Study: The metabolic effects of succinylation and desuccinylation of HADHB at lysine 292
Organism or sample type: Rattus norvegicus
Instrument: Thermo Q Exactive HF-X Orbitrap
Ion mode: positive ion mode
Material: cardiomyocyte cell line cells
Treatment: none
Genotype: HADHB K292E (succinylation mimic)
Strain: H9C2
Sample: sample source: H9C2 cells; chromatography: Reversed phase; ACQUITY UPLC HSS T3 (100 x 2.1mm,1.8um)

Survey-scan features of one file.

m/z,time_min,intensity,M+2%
325.1597,0.66,2.4e6,-
108.2528,0.66,2.3e6,-
172.9800,0.66,2.2e6,-
125.0211,0.67,8.4e6,-
239.1612,0.67,8.2e6,-
130.0862,0.67,7.3e6,-
191.0762,0.67,6.5e6,-
169.0951,0.67,4.7e6,-
355.0835,0.67,4.6e6,-
336.9852,0.67,3.0e6,-
111.0530,0.67,2.9e6,-
418.9893,0.67,2.9e6,-
191.1047,0.67,2.8e6,-
313.2342,0.67,2.5e6,-
204.9676,0.67,2.4e6,-
133.0971,0.67,2.2e6,-
197.0779,0.67,2.1e6,-
290.0861,0.67,2.0e6,-
106.0461,0.67,1.5e6,-
90.9772,0.67,1.5e6,-
467.1039,0.68,5.4e6,-
183.0624,0.68,3.4e6,-
215.2230,0.68,2.6e6,-
159.0275,0.68,2.3e6,-
166.0472,0.68,1.6e6,-
124.9377,0.69,7.0e6,-
166.9343,0.69,3.9e6,-
357.2609,0.69,1.8e6,-
246.8682,0.71,7.3e6,-
185.9900,0.71,4.4e6,-
182.9020,0.71,1.9e6,-
342.7991,0.72,1.1e7,-
296.8217,0.72,8.8e6,-
576.6822,0.72,7.5e6,-
274.8384,0.72,6.4e6,-
658.6153,0.72,6.4e6,-
238.8638,0.72,6.0e6,-
714.5775,0.72,5.8e6,-
298.8190,0.72,5.8e6,-
320.8192,0.72,5.0e6,-
